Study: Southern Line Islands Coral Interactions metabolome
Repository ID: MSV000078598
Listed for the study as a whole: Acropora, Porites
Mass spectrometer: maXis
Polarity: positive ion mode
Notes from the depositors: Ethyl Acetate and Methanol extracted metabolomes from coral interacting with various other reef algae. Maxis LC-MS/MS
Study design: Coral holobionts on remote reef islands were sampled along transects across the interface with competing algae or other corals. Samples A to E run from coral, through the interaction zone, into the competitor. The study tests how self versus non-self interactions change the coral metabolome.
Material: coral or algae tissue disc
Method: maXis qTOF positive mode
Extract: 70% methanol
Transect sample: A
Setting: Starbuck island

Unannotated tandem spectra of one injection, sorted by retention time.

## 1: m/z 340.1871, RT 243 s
• 337.671 — 1000
• 75.946 — 824
• 294.095 — 743
• 173.014 — 729
• 183.102 — 716
• 269.916 — 716
• 249.897 — 635
• 310.886 — 622
• 185.117 — 595
• 196.077 — 581
• 123.117 — 567
• 313.012 — 567
• 299.148 — 541
• 321.278 — 541

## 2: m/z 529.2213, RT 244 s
• 321.123 — 1000
• 322.129 — 249
• 484.191 — 238
• 338.147 — 227
• 248.101 — 175
• 433.825 — 175
• 184.068 — 171
• 511.194 — 171
• 102.861 — 167
• 399.177 — 167
• 136.077 — 164
• 277.129 — 156
• 396.188 — 156
• 350.198 — 152

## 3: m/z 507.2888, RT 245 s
• 177.113 — 1000
• 300.129 — 755
• 197.134 — 670
• 129.100 — 649
• 436.264 — 564
• 352.956 — 542
• 146.124 — 532
• 436.236 — 521
• 505.325 — 521
• 431.805 — 500
• 451.496 — 500
• 126.938 — 489
• 183.132 — 489
• 360.395 — 489

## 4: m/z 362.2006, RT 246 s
• 156.140 — 1000
• 183.146 — 782
• 205.131 — 718
• 328.918 — 476
• 245.808 — 452
• 359.685 — 420
• 120.082 — 403
• 144.074 — 395
• 133.092 — 387
• 164.924 — 379
• 290.906 — 379
• 141.004 — 371
• 313.989 — 355
• 177.111 — 339

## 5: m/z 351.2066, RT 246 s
• 205.132 — 1000
• 289.922 — 423
• 299.923 — 387
• 178.117 — 331
• 210.112 — 331
• 230.233 — 324
• 308.927 — 310
• 297.172 — 303
• 191.087 — 296
• 218.171 — 296
• 164.105 — 289
• 173.077 — 282
• 153.049 — 275
• 308.903 — 268

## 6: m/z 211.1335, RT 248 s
• 194.087 — 1000
• 170.944 — 731
• 193.120 — 716
• 194.947 — 716
• 165.092 — 702
• 103.057 — 687
• 142.982 — 672
• 133.980 — 657
• 175.059 — 657
• 182.952 — 657
• 194.908 — 642
• 141.042 — 627
• 138.962 — 582
• 168.957 — 567

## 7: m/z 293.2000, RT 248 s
• 212.096 — 1000
• 230.105 — 869
• 193.121 — 401
• 239.108 — 392
• 184.119 — 283
• 211.129 — 261
• 194.087 — 213
• 207.134 — 188
• 202.136 — 176
• 248.116 — 167
• 156.137 — 158
• 253.164 — 158
• 273.930 — 158
• 160.137 — 155

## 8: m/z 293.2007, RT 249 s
• 212.095 — 1000
• 194.083 — 644
• 193.120 — 506
• 211.125 — 392
• 230.107 — 392
• 239.106 — 286
• 220.134 — 257
• 195.089 — 252
• 257.117 — 237
• 213.103 — 235
• 248.113 — 218
• 175.067 — 211
• 160.132 — 191
• 184.117 — 157

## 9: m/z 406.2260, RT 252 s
• 403.710 — 1000
• 403.207 — 966
• 129.102 — 593
• 293.822 — 549
• 145.065 — 539
• 166.095 — 527
• 306.093 — 505
• 178.125 — 495
• 289.882 — 483
• 400.658 — 483
• 386.890 — 472
• 404.227 — 461
• 188.974 — 450
• 310.044 — 450

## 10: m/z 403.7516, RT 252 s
• 374.148 — 1000
• 330.870 — 984
• 124.079 — 951
• 200.167 — 951
• 303.151 — 853
• 168.107 — 770
• 221.115 — 737
• 378.171 — 737
• 133.087 — 721
• 166.092 — 721
• 210.002 — 721
• 272.804 — 721
• 224.152 — 705
• 225.110 — 705

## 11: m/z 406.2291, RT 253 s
• 133.083 — 1000
• 157.086 — 747
• 403.207 — 747
• 313.862 — 709
• 206.135 — 633
• 191.103 — 595
• 320.333 — 582
• 388.716 — 582
• 403.715 — 582
• 177.111 — 570
• 223.131 — 506
• 289.140 — 506
• 176.101 — 493
• 353.876 — 493

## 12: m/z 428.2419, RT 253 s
• 144.076 — 1000
• 350.902 — 635
• 141.150 — 559
• 271.130 — 559
• 166.091 — 516
• 227.070 — 516
• 265.098 — 506
• 331.218 — 506
• 133.084 — 473
• 360.943 — 473
• 369.382 — 463
• 309.028 — 452
• 350.872 — 441
• 177.108 — 430

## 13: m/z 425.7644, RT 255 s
• 166.092 — 1000
• 144.073 — 924
• 346.691 — 924
• 339.825 — 864
• 155.094 — 833
• 368.927 — 833
• 326.367 — 803
• 331.776 — 758
• 336.958 — 743
• 338.897 — 743
• 389.380 — 743
• 195.113 — 727
• 205.125 — 697
• 423.339 — 697

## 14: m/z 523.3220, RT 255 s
• 349.833 — 1000
• 126.103 — 869
• 376.682 — 869
• 279.166 — 787
• 270.871 — 771
• 386.976 — 771
• 332.026 — 754
• 433.983 — 754
• 398.966 — 721
• 335.218 — 705
• 400.183 — 705
• 368.189 — 689
• 442.495 — 689
• 388.242 — 672

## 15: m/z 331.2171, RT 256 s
• 329.203 — 1000
• 134.952 — 714
• 202.924 — 675
• 240.084 — 662
• 233.908 — 636
• 282.909 — 636
• 216.896 — 623
• 205.090 — 610
• 175.075 — 597
• 214.083 — 597
• 197.129 — 571
• 260.940 — 571
• 275.133 — 558
• 290.129 — 545

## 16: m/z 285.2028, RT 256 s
• 185.120 — 1000
• 240.172 — 373
• 213.117 — 333
• 184.113 — 282
• 244.931 — 234
• 198.124 — 222
• 216.934 — 218
• 165.034 — 214
• 234.907 — 202
• 184.074 — 198
• 194.028 — 198
• 183.100 — 194
• 198.930 — 187
• 205.019 — 179

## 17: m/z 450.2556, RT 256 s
• 188.107 — 1000
• 300.264 — 1000
• 382.899 — 932
• 383.936 — 932
• 447.310 — 864
• 337.828 — 848
• 318.878 — 830
• 301.839 — 796
• 330.891 — 780
• 358.896 — 762
• 432.855 — 762
• 210.120 — 746
• 269.076 — 729
• 122.066 — 712

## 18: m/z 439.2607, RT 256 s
• 177.113 — 1000
• 133.084 — 433
• 184.073 — 317
• 144.078 — 289
• 437.238 — 289
• 423.880 — 278
• 111.073 — 272
• 326.799 — 272
• 243.122 — 261
• 102.067 — 256
• 254.134 — 256
• 257.195 — 256
• 309.189 — 250
• 330.179 — 239

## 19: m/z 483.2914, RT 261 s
• 133.085 — 1000
• 144.079 — 519
• 458.236 — 481
• 122.065 — 463
• 177.110 — 463
• 194.119 — 463
• 124.079 — 426
• 291.048 — 426
• 310.208 — 426
• 317.135 — 426
• 255.850 — 407
• 145.060 — 398
• 205.119 — 398
• 414.827 — 398

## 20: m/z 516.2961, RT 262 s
• 254.128 — 1000
• 166.087 — 860
• 335.164 — 797
• 348.810 — 704
• 513.276 — 704
• 379.328 — 688
• 420.498 — 688
• 135.051 — 625
• 177.111 — 625
• 223.152 — 594
• 285.082 — 578
• 244.148 — 547
• 412.411 — 547
• 349.182 — 531

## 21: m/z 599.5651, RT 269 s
• 203.115 — 1000
• 493.865 — 753
• 502.287 — 753
• 397.251 — 681
• 341.228 — 652
• 388.662 — 638
• 487.422 — 638
• 140.140 — 594
• 460.406 — 594
• 324.916 — 565
• 392.008 — 565
• 458.923 — 565
• 575.791 — 565
• 418.155 — 550

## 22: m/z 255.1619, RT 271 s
• 198.929 — 1000
• 234.953 — 933
• 216.945 — 578
• 129.954 — 459
• 173.072 — 437
• 153.024 — 422
• 191.941 — 370
• 218.930 — 355
• 174.909 — 326
• 57.083 — 319
• 184.076 — 319
• 236.937 — 319
• 252.958 — 319
• 196.104 — 304

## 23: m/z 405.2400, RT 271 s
• 403.235 — 1000
• 293.127 — 827
• 289.841 — 810
• 321.842 — 758
• 330.027 — 758
• 178.122 — 741
• 286.981 — 741
• 252.063 — 724
• 144.005 — 689
• 307.917 — 689
• 139.047 — 672
• 316.923 — 672
• 387.180 — 672
• 303.973 — 655

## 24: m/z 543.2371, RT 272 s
• 335.139 — 1000
• 336.143 — 922
• 352.163 — 433
• 362.150 — 404
• 136.078 — 383
• 498.201 — 376
• 494.272 — 347
• 140.145 — 340
• 213.021 — 340
• 292.146 — 340
• 386.835 — 340
• 459.656 — 340
• 537.664 — 340
• 386.475 — 319

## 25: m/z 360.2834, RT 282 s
• 144.103 — 1000
• 181.158 — 907
• 283.190 — 628
• 338.912 — 527
• 97.098 — 465
• 111.130 — 450
• 171.064 — 450
• 168.137 — 426
• 163.148 — 419
• 284.189 — 403
• 207.119 — 388
• 250.193 — 372
• 244.101 — 364
• 122.099 — 341

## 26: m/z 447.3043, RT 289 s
• 447.298 — 1000
• 210.889 — 114
• 208.169 — 112
• 396.843 — 112
• 253.133 — 107
• 445.242 — 100
• 344.135 — 93
• 319.348 — 89
• 380.862 — 89
• 423.209 — 89
• 281.138 — 84
• 420.817 — 82
• 158.108 — 80
• 265.118 — 80

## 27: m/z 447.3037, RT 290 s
• 331.849 — 1000
• 376.857 — 945
• 413.322 — 927
• 207.134 — 891
• 210.101 — 836
• 301.850 — 818
• 445.290 — 818
• 117.069 — 782
• 134.111 — 745
• 202.086 — 727
• 189.122 — 709
• 359.131 — 709
• 377.139 — 673
• 444.084 — 673

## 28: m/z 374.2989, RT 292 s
• 263.141 — 1000
• 284.009 — 869
• 279.885 — 820
• 327.876 — 803
• 152.061 — 770
• 176.104 — 770
• 240.113 — 754
• 284.183 — 754
• 159.920 — 738
• 177.159 — 738
• 297.028 — 738
• 281.138 — 721
• 156.889 — 705
• 219.171 — 672

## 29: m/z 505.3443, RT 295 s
• 116.055 — 1000
• 394.811 — 845
• 415.063 — 828
• 331.170 — 811
• 189.094 — 776
• 356.171 — 759
• 158.098 — 741
• 174.131 — 707
• 197.081 — 707
• 429.813 — 707
• 456.844 — 707
• 322.828 — 690
• 393.838 — 638
• 321.139 — 621

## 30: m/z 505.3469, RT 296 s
• 503.299 — 1000
• 328.200 — 730
• 273.976 — 618
• 481.890 — 607
• 279.208 — 584
• 330.881 — 573
• 376.292 — 562
• 428.960 — 562
• 324.206 — 551
• 347.195 — 539
• 370.841 — 528
• 382.222 — 517
• 236.164 — 483
• 365.852 — 483

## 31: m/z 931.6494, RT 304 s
• 466.318 — 1000
• 430.297 — 809
• 448.306 — 725
• 412.283 — 455
• 467.318 — 407
• 449.310 — 303
• 413.287 — 226
• 431.299 — 213
• 468.320 — 197
• 811.099 — 116
• 715.143 — 102
• 696.799 — 98
• 319.255 — 91
• 421.237 — 89

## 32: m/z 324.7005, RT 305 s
• 253.129 — 1000
• 131.088 — 722
• 230.052 — 656
• 163.036 — 633
• 243.119 — 633
• 239.160 — 589
• 275.107 — 589
• 181.976 — 556
• 255.103 — 556
• 262.144 — 544
• 301.182 — 544
• 232.045 — 533
• 207.093 — 522
• 231.137 — 522

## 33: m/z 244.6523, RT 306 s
• 180.173 — 1000
• 124.114 — 490
• 107.087 — 367
• 223.152 — 357
• 163.149 — 344
• 121.103 — 316
• 164.155 — 310
• 198.186 — 292
• 156.173 — 272
• 226.181 — 269
• 173.132 — 262
• 105.067 — 245
• 97.103 — 211
• 186.104 — 197

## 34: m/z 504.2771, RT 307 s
• 486.251 — 1000
• 144.081 — 486
• 250.177 — 486
• 266.172 — 486
• 141.009 — 459
• 319.198 — 459
• 488.347 — 459
• 488.261 — 449
• 397.012 — 403
• 199.095 — 395
• 248.223 — 395
• 313.971 — 395
• 343.161 — 395
• 372.157 — 395

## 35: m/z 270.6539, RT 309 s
• 231.143 — 1000
• 107.086 — 844
• 105.070 — 688
• 147.122 — 667
• 202.103 — 625
• 235.127 — 615
• 188.102 — 594
• 180.061 — 562
• 183.073 — 562
• 106.994 — 552
• 113.982 — 552
• 164.072 — 542
• 195.116 — 542
• 197.115 — 542

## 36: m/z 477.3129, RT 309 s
• 250.178 — 1000
• 412.287 — 849
• 337.256 — 492
• 470.279 — 407
• 424.767 — 347
• 413.279 — 342
• 424.282 — 296
• 425.258 — 286
• 430.306 — 281
• 149.130 — 276
• 85.894 — 271
• 166.087 — 271
• 426.897 — 271
• 430.359 — 251

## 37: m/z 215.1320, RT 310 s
• 159.118 — 1000
• 160.122 — 981
• 121.043 — 963
• 171.126 — 926
• 213.184 — 926
• 153.130 — 907
• 105.069 — 870
• 157.975 — 870
• 110.037 — 833
• 135.116 — 796
• 199.065 — 796
• 137.099 — 778
• 147.117 — 778
• 184.957 — 759

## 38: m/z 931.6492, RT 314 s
• 466.317 — 1000
• 430.295 — 707
• 412.281 — 572
• 467.319 — 372
• 448.306 — 350
• 431.299 — 337
• 449.306 — 214
• 337.252 — 125
• 413.285 — 121
• 468.323 — 88
• 289.356 — 73
• 415.298 — 64
• 813.095 — 59
• 739.706 — 58

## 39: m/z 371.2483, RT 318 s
• 218.927 — 1000
• 234.971 — 980
• 274.932 — 980
• 261.861 — 921
• 152.958 — 882
• 262.857 — 862
• 297.906 — 862
• 329.195 — 862
• 255.163 — 823
• 214.887 — 784
• 262.125 — 784
• 99.050 — 765
• 140.145 — 745
• 295.236 — 745

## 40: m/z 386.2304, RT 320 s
• 219.090 — 1000
• 183.068 — 669
• 201.075 — 424
• 171.921 — 391
• 306.382 — 351
• 175.049 — 324
• 210.753 — 311
• 148.979 — 305
• 133.060 — 298
• 176.141 — 298
• 126.962 — 292
• 237.101 — 292
• 329.217 — 292
• 348.386 — 292

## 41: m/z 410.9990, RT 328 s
• 408.995 — 1000
• 351.922 — 937
• 353.919 — 818
• 355.929 — 600
• 360.372 — 536
• 237.124 — 500
• 290.139 — 500
• 294.276 — 473
• 347.882 — 464
• 222.914 — 427
• 230.088 — 427
• 219.085 — 418
• 391.272 — 409
• 354.918 — 400

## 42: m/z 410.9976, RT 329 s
• 322.999 — 1000
• 340.995 — 966
• 262.262 — 942
• 278.169 — 710
• 317.876 — 663
• 106.030 — 640
• 297.896 — 628
• 269.112 — 605
• 258.100 — 558
• 333.867 — 558
• 180.066 — 535
• 207.011 — 535
• 348.230 — 535
• 408.994 — 535

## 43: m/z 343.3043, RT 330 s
• 240.232 — 1000
• 184.111 — 302
• 141.150 — 278
• 156.112 — 254
• 134.100 — 249
• 241.237 — 243
• 297.161 — 237
• 257.882 — 225
• 105.071 — 219
• 194.936 — 213
• 274.935 — 213
• 247.105 — 201
• 304.111 — 201
• 333.911 — 189

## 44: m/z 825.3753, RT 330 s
• 366.035 — 1000
• 528.083 — 769
• 529.096 — 476
• 384.046 — 424
• 663.306 — 390
• 546.104 — 386
• 764.305 — 359
• 602.246 — 297
• 765.322 — 255
• 262.257 — 245
• 782.299 — 234
• 263.258 — 231
• 664.304 — 190
• 280.262 — 179

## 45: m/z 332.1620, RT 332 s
• 174.073 — 1000
• 252.939 — 983
• 230.928 — 965
• 253.107 — 948
• 208.945 — 914
• 324.658 — 914
• 119.962 — 879
• 184.073 — 879
• 314.203 — 845
• 191.938 — 810
• 243.132 — 810
• 263.257 — 793
• 273.146 — 776
• 291.068 — 776

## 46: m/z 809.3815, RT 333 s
• 350.042 — 1000
• 512.095 — 785
• 368.049 — 585
• 530.105 — 406
• 647.309 — 323
• 563.147 — 251
• 773.338 — 235
• 512.175 — 219
• 245.231 — 215
• 263.252 — 199
• 290.061 — 195
• 271.179 — 187
• 351.036 — 187
• 422.844 — 187

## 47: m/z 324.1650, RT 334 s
• 262.249 — 1000
• 270.075 — 507
• 252.065 — 433
• 96.083 — 427
• 126.028 — 427
• 127.038 — 367
• 179.098 — 360
• 156.065 — 340
• 272.922 — 333
• 290.889 — 333
• 94.066 — 327
• 122.911 — 327
• 156.025 — 327
• 284.075 — 327

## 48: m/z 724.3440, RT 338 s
• 445.071 — 1000
• 427.061 — 519
• 446.077 — 219
• 428.057 — 121
• 707.330 — 107
• 429.070 — 83
• 265.006 — 75
• 133.088 — 70
• 706.298 — 63
• 273.703 — 58
• 564.339 — 58
• 280.256 — 56
• 405.020 — 55
• 724.334 — 55

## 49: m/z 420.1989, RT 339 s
• 322.994 — 1000
• 276.267 — 648
• 366.038 — 605
• 384.047 — 290
• 277.273 — 286
• 368.050 — 261
• 324.992 — 246
• 127.046 — 243
• 176.154 — 243
• 259.240 — 243
• 260.915 — 232
• 340.998 — 228
• 353.929 — 210
• 125.142 — 207

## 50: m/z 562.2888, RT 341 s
• 283.020 — 1000
• 265.007 — 166
• 302.247 — 144
• 264.267 — 118
• 484.822 — 118
• 177.957 — 111
• 312.921 — 111
• 324.031 — 109
• 181.051 — 105
• 301.027 — 103
• 337.225 — 103
• 444.134 — 103
• 284.228 — 100
• 291.150 — 100

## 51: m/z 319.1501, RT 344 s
• 209.150 — 1000
• 205.132 — 536
• 141.072 — 428
• 222.885 — 371
• 109.993 — 357
• 151.071 — 343
• 249.182 — 329
• 263.160 — 322
• 268.221 — 322
• 170.905 — 300
• 230.925 — 300
• 262.173 — 300
• 156.023 — 293
• 262.012 — 293

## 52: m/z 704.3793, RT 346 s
• 264.268 — 1000
• 282.281 — 415
• 261.033 — 243
• 265.274 — 185
• 524.299 — 117
• 205.162 — 113
• 247.249 — 106
• 300.292 — 106
• 315.150 — 106
• 402.436 — 92
• 408.061 — 92
• 384.291 — 91
• 577.277 — 89
• 180.184 — 85

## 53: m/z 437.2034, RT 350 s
• 303.121 — 1000
• 306.870 — 824
• 187.121 — 660
• 251.912 — 582
• 320.865 — 582
• 131.002 — 571
• 149.008 — 560
• 356.807 — 560
• 298.876 — 539
• 301.843 — 516
• 307.111 — 505
• 123.079 — 495
• 278.203 — 484
• 183.175 — 473

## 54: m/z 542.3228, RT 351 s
• 264.267 — 1000
• 265.274 — 253
• 247.239 — 144
• 243.032 — 69
• 433.084 — 64
• 283.279 — 63
• 473.122 — 61
• 137.136 — 57
• 398.195 — 56
• 280.264 — 55
• 369.298 — 55
• 254.957 — 54
• 128.086 — 53
• 97.100 — 52

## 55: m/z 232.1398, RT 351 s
• 188.069 — 1000
• 203.095 — 462
• 175.101 — 351
• 204.099 — 249
• 47.021 — 192
• 160.074 — 186
• 189.074 — 156
• 102.092 — 150
• 105.071 — 144
• 154.980 — 144
• 161.077 — 141
• 201.945 — 141
• 97.000 — 138
• 134.093 — 135

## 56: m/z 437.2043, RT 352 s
• 303.127 — 1000
• 225.149 — 821
• 194.094 — 655
• 267.030 — 643
• 278.176 — 607
• 309.218 — 595
• 341.989 — 595
• 96.089 — 583
• 218.115 — 583
• 248.942 — 583
• 182.029 — 571
• 311.068 — 559
• 292.058 — 536
• 314.850 — 536

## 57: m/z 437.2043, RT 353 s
• 303.128 — 1000
• 211.099 — 667
• 138.026 — 644
• 151.081 — 609
• 191.032 — 609
• 368.916 — 609
• 139.038 — 597
• 377.019 — 597
• 123.046 — 586
• 355.136 — 586
• 386.214 — 586
• 335.368 — 575
• 185.085 — 563
• 187.042 — 563

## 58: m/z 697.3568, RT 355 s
• 695.326 — 1000
• 437.194 — 393
• 504.069 — 270
• 356.657 — 249
• 128.872 — 245
• 255.962 — 240
• 675.782 — 240
• 493.415 — 236
• 453.325 — 224
• 287.187 — 211
• 279.156 — 207
• 214.162 — 198
• 140.145 — 190
• 357.157 — 190

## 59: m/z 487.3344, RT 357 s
• 204.055 — 1000
• 95.099 — 952
• 157.014 — 919
• 382.016 — 919
• 393.456 — 887
• 422.803 — 887
• 164.927 — 839
• 284.193 — 823
• 321.068 — 823
• 445.278 — 823
• 159.116 — 790
• 233.111 — 790
• 211.028 — 774
• 348.431 — 758

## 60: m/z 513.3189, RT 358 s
• 184.073 — 1000
• 510.343 — 669
• 336.885 — 351
• 331.250 — 331
• 403.827 — 331
• 351.264 — 324
• 467.275 — 324
• 123.006 — 318
• 377.861 — 318
• 168.063 — 311
• 472.928 — 311
• 452.803 — 305
• 147.114 — 298
• 173.132 — 298

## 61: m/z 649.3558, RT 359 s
• 437.197 — 1000
• 161.135 — 667
• 235.200 — 567
• 542.437 — 567
• 463.051 — 522
• 441.110 — 500
• 609.314 — 500
• 561.364 — 478
• 350.045 — 466
• 393.290 — 444
• 411.446 — 444
• 363.170 — 422
• 437.244 — 400
• 515.821 — 378

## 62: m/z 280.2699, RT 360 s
• 215.092 — 1000
• 94.069 — 514
• 251.124 — 478
• 256.893 — 469
• 174.914 — 450
• 201.108 — 396
• 202.939 — 387
• 169.102 — 378
• 179.978 — 369
• 146.105 — 351
• 161.100 — 351
• 136.929 — 333
• 137.092 — 333
• 185.117 — 324

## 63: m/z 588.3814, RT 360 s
• 184.073 — 1000
• 525.259 — 497
• 391.854 — 296
• 320.259 — 290
• 319.233 — 278
• 179.138 — 272
• 247.161 — 272
• 467.167 — 272
• 503.291 — 272
• 507.250 — 272
• 437.188 — 266
• 191.150 — 260
• 104.108 — 254
• 214.121 — 254

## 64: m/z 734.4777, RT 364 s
• 437.193 — 1000
• 438.197 — 510
• 453.172 — 69
• 439.200 — 67
• 324.145 — 59
• 179.135 — 55
• 300.288 — 54
• 362.218 — 53
• 731.296 — 53
• 358.165 — 52
• 297.930 — 51
• 563.091 — 51
• 438.272 — 50
• 569.242 — 50

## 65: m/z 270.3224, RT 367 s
• 158.190 — 1000
• 133.099 — 447
• 156.178 — 409
• 156.048 — 262
• 116.029 — 257
• 125.110 — 248
• 171.111 — 243
• 201.077 — 243
• 151.075 — 238
• 98.017 — 224
• 158.103 — 224
• 220.978 — 219
• 238.112 — 219
• 128.064 — 214

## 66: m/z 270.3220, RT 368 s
• 158.192 — 1000
• 115.028 — 265
• 156.174 — 247
• 111.081 — 237
• 157.171 — 237
• 158.110 — 233
• 97.102 — 224
• 159.197 — 224
• 121.012 — 219
• 107.085 — 210
• 123.121 — 210
• 161.093 — 192
• 113.978 — 187
• 146.105 — 187

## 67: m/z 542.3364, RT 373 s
• 184.073 — 1000
• 335.250 — 351
• 285.241 — 328
• 419.156 — 247
• 311.058 — 216
• 181.134 — 212
• 313.097 — 208
• 104.109 — 201
• 131.084 — 197
• 277.131 — 193
• 305.168 — 189
• 385.474 — 189
• 105.071 — 185
• 240.116 — 185

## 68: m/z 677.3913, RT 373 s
• 675.348 — 1000
• 245.238 — 625
• 263.235 — 525
• 261.222 — 462
• 349.201 — 450
• 334.187 — 331
• 394.230 — 294
• 175.157 — 288
• 377.269 — 281
• 519.281 — 275
• 649.084 — 275
• 145.055 — 262
• 177.119 — 262
• 376.238 — 256

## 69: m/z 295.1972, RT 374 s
• 137.061 — 1000
• 231.176 — 402
• 98.093 — 371
• 128.109 — 371
• 225.887 — 364
• 113.989 — 348
• 109.065 — 341
• 187.066 — 326
• 210.115 — 326
• 95.095 — 318
• 118.926 — 318
• 211.042 — 318
• 138.063 — 311
• 145.103 — 311

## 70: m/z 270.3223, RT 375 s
• 158.191 — 1000
• 159.195 — 203
• 160.199 — 103
• 171.038 — 67
• 189.927 — 61
• 156.174 — 56
• 98.982 — 55
• 249.130 — 53
• 130.026 — 52
• 192.948 — 51
• 222.986 — 51
• 90.047 — 49
• 163.107 — 48
• 111.041 — 47

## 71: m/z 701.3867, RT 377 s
• 228.073 — 1000
• 490.853 — 962
• 574.053 — 962
• 131.070 — 944
• 322.134 — 906
• 380.209 — 906
• 480.702 — 906
• 654.464 — 906
• 104.108 — 868
• 277.174 — 868
• 383.675 — 868
• 534.005 — 868
• 492.994 — 830
• 421.715 — 774

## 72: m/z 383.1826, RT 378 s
• 302.147 — 1000
• 228.057 — 695
• 293.051 — 437
• 156.035 — 422
• 221.120 — 422
• 217.037 — 391
• 275.045 — 272
• 237.062 — 267
• 175.096 — 260
• 219.050 — 248
• 374.172 — 236
• 147.033 — 226
• 303.150 — 226
• 166.084 — 219

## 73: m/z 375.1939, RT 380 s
• 372.311 — 1000
• 373.310 — 863
• 148.065 — 484
• 297.045 — 468
• 297.110 — 460
• 332.926 — 444
• 189.160 — 419
• 317.157 — 419
• 280.687 — 411
• 275.077 — 403
• 335.094 — 403
• 211.204 — 395
• 342.074 — 387
• 123.044 — 379

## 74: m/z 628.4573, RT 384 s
• 610.428 — 1000
• 611.431 — 475
• 134.104 — 229
• 323.144 — 225
• 276.148 — 217
• 335.163 — 217
• 447.271 — 217
• 509.319 — 217
• 321.203 — 213
• 213.158 — 201
• 225.187 — 201
• 289.151 — 197
• 104.109 — 188
• 363.181 — 188

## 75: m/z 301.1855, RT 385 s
• 261.085 — 1000
• 279.089 — 445
• 212.238 — 390
• 162.948 — 385
• 297.093 — 363
• 264.072 — 330
• 91.053 — 324
• 156.964 — 308
• 280.104 — 302
• 133.065 — 297
• 181.025 — 297
• 184.076 — 297
• 156.092 — 291
• 95.092 — 286

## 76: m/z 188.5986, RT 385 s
• 177.080 — 1000
• 165.090 — 919
• 156.079 — 741
• 145.093 — 554
• 168.094 — 544
• 118.965 — 518
• 129.066 — 500
• 147.072 — 500
• 146.097 — 491
• 148.064 — 438
• 151.005 — 438
• 116.955 — 428
• 175.117 — 428
• 133.104 — 420

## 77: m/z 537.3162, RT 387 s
• 535.282 — 1000
• 289.150 — 919
• 535.366 — 919
• 479.178 — 908
• 259.074 — 897
• 285.219 — 862
• 216.996 — 758
• 479.237 — 735
• 260.063 — 701
• 497.188 — 701
• 134.102 — 690
• 249.121 — 643
• 185.041 — 609
• 201.159 — 609

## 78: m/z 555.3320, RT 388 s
• 289.152 — 1000
• 307.166 — 267
• 168.078 — 206
• 332.192 — 196
• 275.046 — 188
• 233.090 — 152
• 317.180 — 144
• 290.164 — 134
• 196.073 — 125
• 147.121 — 123
• 335.186 — 119
• 310.075 — 117
• 184.078 — 115
• 133.100 — 109

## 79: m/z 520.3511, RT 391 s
• 184.075 — 1000
• 104.109 — 329
• 305.126 — 279
• 520.343 — 275
• 252.174 — 270
• 278.182 — 261
• 151.068 — 257
• 277.124 — 252
• 335.185 — 243
• 103.873 — 234
• 461.215 — 216
• 503.220 — 216
• 185.076 — 212
• 235.122 — 207

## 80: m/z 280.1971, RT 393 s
• 224.128 — 1000
• 195.089 — 357
• 280.194 — 223
• 152.106 — 164
• 150.096 — 132
• 194.077 — 128
• 222.118 — 128
• 119.087 — 126
• 208.974 — 126
• 203.145 — 120
• 91.072 — 118
• 149.078 — 111
• 114.985 — 109
• 234.947 — 101

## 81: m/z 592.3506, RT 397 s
• 533.262 — 1000
• 146.979 — 485
• 104.108 — 372
• 534.257 — 364
• 338.179 — 238
• 393.676 — 238
• 507.244 — 212
• 479.111 — 208
• 405.003 — 203
• 223.090 — 195
• 251.094 — 195
• 323.182 — 195
• 331.192 — 190
• 376.373 — 190

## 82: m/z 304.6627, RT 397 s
• 210.978 — 1000
• 201.080 — 983
• 121.104 — 951
• 141.998 — 918
• 274.147 — 902
• 226.042 — 836
• 268.101 — 803
• 254.998 — 771
• 104.103 — 754
• 150.098 — 754
• 184.074 — 754
• 239.120 — 754
• 162.942 — 738
• 181.025 — 738

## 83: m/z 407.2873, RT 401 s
• 389.267 — 1000
• 318.199 — 805
• 390.270 — 365
• 405.282 — 271
• 319.184 — 267
• 164.049 — 244
• 178.125 — 231
• 160.089 — 227
• 288.196 — 222
• 293.137 — 218
• 184.079 — 213
• 282.213 — 204
• 307.104 — 204
• 319.206 — 204

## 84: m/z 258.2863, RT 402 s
• 136.931 — 1000
• 118.922 — 915
• 154.943 — 490
• 172.954 — 381
• 110.979 — 223
• 120.936 — 211
• 169.014 — 211
• 189.040 — 190
• 213.002 — 186
• 192.951 — 182
• 218.945 — 178
• 107.125 — 174
• 146.926 — 166
• 162.939 — 150

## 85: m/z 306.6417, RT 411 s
• 210.971 — 1000
• 184.072 — 768
• 136.927 — 652
• 268.111 — 607
• 265.173 — 598
• 203.117 — 544
• 224.060 — 527
• 154.938 — 509
• 219.142 — 482
• 137.058 — 473
• 230.293 — 473
• 261.161 — 473
• 104.106 — 464
• 158.040 — 447

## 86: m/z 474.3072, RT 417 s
• 431.254 — 1000
• 176.990 — 896
• 120.966 — 506
• 351.291 — 395
• 433.271 — 354
• 384.876 — 219
• 373.851 — 215
• 161.097 — 211
• 184.074 — 203
• 432.248 — 199
• 99.985 — 187
• 195.002 — 187
• 419.326 — 187
• 448.219 — 187

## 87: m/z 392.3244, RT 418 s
• 149.023 — 1000
• 181.077 — 479
• 223.067 — 463
• 326.388 — 430
• 280.153 — 413
• 264.007 — 405
• 307.119 — 405
• 131.004 — 397
• 167.091 — 397
• 374.275 — 397
• 236.153 — 380
• 235.127 — 372
• 284.109 — 364
• 104.106 — 347

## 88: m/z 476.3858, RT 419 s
• 339.286 — 1000
• 308.293 — 521
• 121.100 — 214
• 176.995 — 196
• 265.254 — 193
• 474.294 — 167
• 313.048 — 150
• 157.133 — 144
• 421.086 — 144
• 431.259 — 144
• 129.054 — 142
• 163.146 — 137
• 433.268 — 137
• 157.054 — 134

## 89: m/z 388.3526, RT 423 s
• 225.040 — 1000
• 149.021 — 761
• 325.332 — 707
• 146.081 — 633
• 284.019 — 495
• 277.157 — 486
• 107.086 — 459
• 149.069 — 449
• 207.035 — 440
• 132.086 — 431
• 144.087 — 431
• 229.048 — 431
• 265.014 — 431
• 281.044 — 431

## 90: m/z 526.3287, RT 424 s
• 341.304 — 1000
• 351.289 — 218
• 352.286 — 159
• 267.275 — 157
• 251.124 — 147
• 342.312 — 147
• 155.008 — 138
• 352.292 — 127
• 301.136 — 125
• 95.088 — 115
• 339.295 — 113
• 270.315 — 107
• 123.114 — 106
• 504.819 — 106

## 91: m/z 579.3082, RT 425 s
• 301.140 — 1000
• 302.142 — 175
• 104.107 — 106
• 270.315 — 79
• 462.434 — 64
• 349.157 — 63
• 349.666 — 61
• 463.350 — 59
• 475.247 — 55
• 163.110 — 54
• 300.927 — 53
• 240.094 — 52
• 516.337 — 51
• 125.095 — 50
